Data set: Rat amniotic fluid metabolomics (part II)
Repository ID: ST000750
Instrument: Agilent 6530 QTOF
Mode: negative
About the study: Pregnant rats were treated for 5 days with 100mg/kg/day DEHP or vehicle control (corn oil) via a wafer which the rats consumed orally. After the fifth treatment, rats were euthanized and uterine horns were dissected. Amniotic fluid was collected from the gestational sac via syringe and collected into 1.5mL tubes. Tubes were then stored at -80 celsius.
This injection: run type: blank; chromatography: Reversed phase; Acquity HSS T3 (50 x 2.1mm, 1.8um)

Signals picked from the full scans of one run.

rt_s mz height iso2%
1376 506.135 1.8e3 -
1376 411.204 8.1e3 -
1376 450.163 3.5e3 -
1376 696.437 2.0e3 -
1376 452.166 1.5e3 -
1377 596.403 3.3e3 -
1377 479.194 2.8e3 -
1377 605.466 2.2e3 -
1377 432.190 1.7e3 -
1377 593.316 1.6e3 -
1377 574.295 1.5e3 -
1377 429.181 3.5e3 -
1378 569.475 6.3e3 -
1378 419.151 2.3e3 -
1378 576.311 1.4e3 -
1378 393.290 3.4e3 -
1378 667.398 2.2e3 -
1379 337.236 3.4e3 -
1379 315.254 2.4e3 -
1379 369.173 2.0e3 -
1379 577.334 1.5e3 -
1379 610.475 1.5e3 -
1380 495.392 5.5e3 -
1380 549.291 1.6e3 -
1380 437.363 6.2e3 -
1380 421.363 3.0e3 -
1380 375.251 2.4e3 -
1380 426.163 1.4e3 -
1381 691.405 3.8e3 -
1381 343.242 3.5e3 -
1381 676.405 3.2e3 -
1381 675.407 2.5e3 -
1381 437.219 2.0e3 -
1381 905.658 1.6e3 -
1381 653.551 1.5e3 -
1381 409.368 4.8e3 -
1381 683.441 3.2e3 -
1381 745.417 2.5e3 -
1381 905.648 1.7e3 -
1381 595.700 1.7e3 -
1381 682.378 1.5e3 -
1382 535.403 5.5e3 -
1382 677.426 5.3e3 -
1382 688.398 3.9e3 47
1382 669.449 3.4e3 -
1382 685.379 3.4e3 84
1382 715.387 1.6e3 -
1382 571.438 4.7e3 -
1382 499.378 4.6e3 -
1382 433.344 4.0e3 -
1382 673.405 2.3e3 -
1382 541.388 2.2e3 -
1382 581.472 1.6e3 -
1382 684.427 1.5e3 -
1383 524.438 1.5e3 -
1383 461.361 6.9e3 -
1383 357.279 4.7e3 -
1384 535.393 3.8e3 -
1384 619.328 2.0e3 -
1385 551.359 3.1e3 -
1385 101.024 2.3e3 -
1385 545.421 9.6e3 -
1386 842.555 4.3e3 20
1386 423.227 2.1e3 -
1386 645.347 1.5e3 -
1386 619.317 1.5e3 -
1386 595.327 2.8e3 -
1386 531.381 1.8e3 -
1386 621.343 1.4e3 -
1387 500.382 1.7e3 -
1387 622.349 1.4e3 -
1387 333.279 3.7e3 -
1387 687.388 3.0e3 -
1387 463.376 2.7e3 -
1387 747.429 2.5e3 49
1387 673.391 2.1e3 -
1387 369.246 1.4e3 -
1388 679.439 4.6e3 -
1388 690.412 4.6e3 -
1388 439.379 4.1e3 -
1388 678.421 3.0e3 -
1388 818.554 2.8e3 -
1388 840.540 2.2e3 -
1389 413.220 1.1e4 -
1389 457.221 3.1e3 -
1389 917.706 2.3e3 -
1389 935.685 1.9e3 -
1389 686.461 1.5e3 -
1390 428.188 8.2e3 10
1390 136.892 5.0e3 -
1390 446.188 4.5e3 51
1390 669.459 4.1e3 -
1390 423.217 4.0e3 -
1390 659.436 3.6e3 77
1390 413.135 2.9e3 -
1390 523.405 2.9e3 -
1390 293.179 2.7e3 -
1390 470.198 2.5e3 -
1390 708.457 2.3e3 -
1390 409.139 2.2e3 -
1390 498.140 2.0e3 -
1390 599.466 2.0e3 -
1390 135.896 1.8e3 -
1390 215.032 1.8e3 -
1390 406.165 1.7e3 -
1390 381.249 1.7e3 -
1390 648.463 1.7e3 -
1390 311.324 1.5e3 -
1390 341.224 1.0e4 34
1390 694.483 9.5e3 -
1390 666.453 7.7e3 -
1390 889.755 7.7e3 24
1390 657.503 7.5e3 -
1390 440.157 7.1e3 74
1390 447.359 6.6e3 -
1390 907.725 6.3e3 50
1390 444.112 6.1e3 -
1390 419.239 6.0e3 -
1390 567.525 5.7e3 -
1390 446.104 5.6e3 -
1390 191.860 5.6e3 -
1390 193.857 5.1e3 -
1390 957.741 4.5e3 -
1390 418.159 4.4e3 46
1390 719.475 4.2e3 -
1390 437.199 3.9e3 -
1390 400.173 3.9e3 -
1390 411.140 3.6e3 -
1390 153.869 3.4e3 -
1390 381.196 3.1e3 -
1390 382.188 2.7e3 -
1390 460.170 2.5e3 -
1390 155.866 2.3e3 -
1390 896.769 2.0e3 -
1390 709.456 1.9e3 39
1390 663.428 1.8e3 -
1390 142.928 1.8e3 -
1390 188.903 1.7e3 -
1390 725.486 1.7e3 -
1390 462.165 1.5e3 -
1390 647.476 1.4e3 -
1391 456.218 7.2e3 -
1391 398.215 2.0e3 -
1391 481.211 4.0e3 -
1391 834.549 3.6e3 23
1391 670.460 1.9e3 -
1392 397.332 8.1e3 -
1392 412.192 5.7e3 -
1392 431.195 5.4e3 42
1392 423.381 2.3e3 -
1392 690.413 1.9e3 -
1393 808.527 4.9e3 50
1393 577.376 4.3e3 -
1393 886.543 4.0e3 -
1393 603.222 3.0e3 -
1393 579.225 1.6e3 -
1393 904.502 1.6e3 -
1393 615.202 6.0e3 55
1393 517.391 3.8e3 -
1393 605.239 3.6e3 -
1393 599.294 2.7e3 25
1393 253.135 2.6e3 -
1393 389.173 1.8e3 -
1393 948.514 1.6e3 -
1394 297.125 5.7e3 -
1394 372.304 3.9e3 36
1394 599.288 2.6e3 -
1394 665.255 2.3e3 -
1394 327.137 1.6e3 -
1394 315.135 1.5e3 -
1394 345.257 3.8e3 -
1394 321.221 2.4e3 -
1394 409.206 2.4e3 -
1394 439.239 2.2e3 -
1395 359.295 5.2e3 -
1395 377.268 4.1e3 58
1395 482.234 3.5e3 -
1395 457.213 3.3e3 60
1395 428.182 2.5e3 -
1395 438.206 2.2e3 -
1395 691.502 9.0e3 -
1395 778.500 1.9e3 -
1395 681.467 1.9e3 -
1396 477.394 5.7e3 -
1396 411.383 5.1e3 -
1396 523.432 4.1e3 -
1396 856.529 2.4e3 -
1396 567.460 1.9e3 -
1396 447.351 1.6e3 -
1396 465.391 1.5e3 -
1396 453.394 5.2e3 -
1396 515.409 3.7e3 -
1396 832.527 3.1e3 -
1396 525.396 1.4e3 -
1397 844.569 1.1e4 -
1397 834.538 2.9e3 -
1397 934.542 1.8e3 -
1397 911.549 1.6e3 -
1397 435.348 6.7e3 -
1397 623.423 3.4e3 -
1397 613.396 2.5e3 -
1397 173.956 1.7e3 -
1397 675.395 1.5e3 -
1398 391.287 1.9e3 -
1398 634.439 1.8e3 -
1398 589.454 1.6e3 -
1398 858.544 3.1e3 -
1399 163.898 3.3e3 -
1399 845.572 5.4e3 12
1399 119.908 2.9e3 -
1399 912.558 2.2e3 -
1399 567.461 1.5e3 -
1400 425.398 2.1e3 -
1400 860.559 1.9e3 -
1400 910.543 2.8e3 -
1400 707.489 2.7e3 57
1400 785.506 2.7e3 -
1401 493.386 3.0e3 -
1401 868.567 1.0e4 -
1401 878.585 6.8e3 23
1401 832.554 3.4e3 -
1401 964.531 1.8e3 -
1401 936.555 1.5e3 -
1402 297.280 8.6e3 -
1402 335.295 5.7e3 -
1402 763.557 3.1e3 -
1402 549.452 9.9e3 -
1402 579.497 4.5e3 -
1402 411.346 2.7e3 -
1402 565.447 2.2e3 -
1402 762.506 1.8e3 -
1403 479.407 2.7e3 -
1403 279.233 2.5e3 -
1403 385.310 1.9e3 -
1403 665.447 1.4e3 -
1403 702.418 1.8e3 -
1404 583.376 9.0e3 36
1404 555.461 4.8e3 -
1404 551.461 4.3e3 -
1404 594.417 4.3e3 -
1404 677.401 1.9e3 -
1404 676.409 1.7e3 -
1404 529.425 6.3e3 -
1404 310.931 1.5e3 -
1405 705.518 6.3e3 -
1405 479.409 2.7e3 -
1405 587.416 1.6e3 -
1406 579.389 1.6e3 -
1406 619.300 1.5e3 -
1406 735.523 1.4e3 -
1406 904.599 6.0e3 20
1406 894.573 5.6e3 45
1406 673.393 3.2e3 54
1406 561.380 2.7e3 -
1406 101.024 2.5e3 -
1406 972.574 1.6e3 -
1406 990.544 1.5e3 31
1407 433.367 2.9e3 -
1407 597.458 3.2e3 34
1407 743.533 2.1e3 -
1407 828.574 1.5e3 -
1408 637.433 5.7e3 15
1408 627.405 5.2e3 -
1408 304.912 2.0e3 -
1408 619.421 1.9e3 -
1408 609.395 1.6e3 -
1408 523.428 1.5e3 -
1409 593.478 2.4e3 -
1409 852.568 1.6e3 -
1409 802.482 2.8e3 -
1409 164.926 2.4e3 -
1409 716.529 2.4e3 -
1409 706.503 2.3e3 -
1409 361.309 1.4e3 -
1410 862.579 3.9e3 -
1410 102.937 3.5e3 -
1410 591.462 3.3e3 -
1410 540.332 1.4e3 -
1411 555.441 6.2e3 -
1411 437.363 8.4e3 -
1411 731.532 4.1e3 -
1411 761.543 3.6e3 24
1411 227.201 2.1e3 -
1411 248.962 2.0e3 -
1411 892.599 1.9e3 -
1411 610.439 1.8e3 -
1412 497.341 4.1e3 -
1412 914.574 4.1e3 19
1412 505.425 4.0e3 -
1412 836.556 3.9e3 51
1412 595.487 2.2e3 -
1412 461.362 1.8e3 -
1412 68.996 1.7e3 -
1412 976.540 1.7e3 -
1412 481.331 2.3e3 58
1412 138.895 2.2e3 -
1412 982.561 1.6e3 -
1412 854.589 1.6e3 -
1413 551.466 4.0e3 -
1413 595.477 1.8e3 -
1413 255.233 7.5e3 -
1413 552.467 2.4e3 -
1414 667.469 5.6e3 48
1414 636.460 2.8e3 -
1414 425.364 2.4e3 -
1414 542.433 1.7e3 -
1414 325.311 1.5e3 -
1414 677.497 5.0e3 -
1414 894.586 3.9e3 -
1414 481.424 1.6e3 -
1415 484.250 5.6e3 -
1415 459.226 4.0e3 -
1415 607.423 3.9e3 -
1415 732.522 2.8e3 55
1415 619.420 2.3e3 -
1415 461.221 1.6e3 -
1416 742.547 7.3e3 16
1416 379.276 4.2e3 -
1416 440.224 2.2e3 -
1416 791.469 1.8e3 -
1416 441.239 1.4e3 -
1416 805.480 5.7e3 -
1416 777.492 4.0e3 42
1416 764.525 2.4e3 -
1417 849.493 8.2e3 17
1417 855.511 5.9e3 14
1417 917.480 4.6e3 17
1417 806.494 3.2e3 -
1417 985.469 2.6e3 -
1417 839.465 1.6e3 -
1417 845.481 1.5e3 -
1417 391.285 1.7e3 -
1417 923.497 1.7e3 -
1418 387.327 3.1e3 -
1418 871.588 3.8e3 -
1418 796.514 1.7e3 -
1418 148.932 1.6e3 -
1419 531.442 3.6e3 -
1419 115.955 1.7e3 -
1419 182.899 1.5e3 -
1419 513.335 1.5e3 -
1419 171.138 1.5e3 -
1420 870.586 7.5e3 -
1420 872.600 5.4e3 -
1420 722.506 5.0e3 -
1420 510.266 2.0e3 -
1420 599.465 1.7e3 -
1420 485.247 1.6e3 -
1420 652.457 1.5e3 -
1420 938.572 1.5e3 -
1421 435.386 1.4e3 -
1421 730.549 4.2e3 -
1421 943.498 4.2e3 -
1421 803.511 3.4e3 -
1421 657.497 2.6e3 -
1421 595.290 2.6e3 -
1421 679.411 1.8e3 39
1421 817.493 1.6e3 -
1421 805.517 1.6e3 -
1422 701.500 3.6e3 -
1422 782.536 2.3e3 29
1422 865.483 1.5e3 -
1422 860.612 9.2e3 22
1422 875.509 9.2e3 15
1422 831.498 5.4e3 24
1422 881.527 4.5e3 18
1422 685.524 1.7e3 -
1422 992.561 1.7e3 -
1423 896.592 7.0e3 45
1423 974.604 4.3e3 16
1423 790.542 3.0e3 -
1423 804.523 1.7e3 -
1423 767.546 1.5e3 -
1424 653.500 5.5e3 13
1424 944.501 2.2e3 -
1424 351.327 2.2e3 -
1424 760.559 1.1e4 16
1424 818.555 6.5e3 -
1424 643.469 4.1e3 37
1424 659.385 4.1e3 42
1424 714.551 2.6e3 -
1424 886.557 1.6e3 -
1424 583.351 1.5e3 -
1424 808.527 1.5e3 -
1425 750.529 6.6e3 49
1425 684.408 6.3e3 22
1425 579.446 5.4e3 -
1425 611.409 4.7e3 42
1425 765.574 3.4e3 -
1425 698.389 2.2e3 -
1425 641.407 1.4e3 -
1425 846.508 2.4e3 -
1425 695.503 1.6e3 -
1426 748.522 4.1e3 -
1426 649.357 1.7e3 76
1426 721.549 6.6e3 -
1426 691.472 1.8e3 -
1427 439.380 6.9e3 -
1427 766.548 1.8e3 -
1428 607.425 6.7e3 -
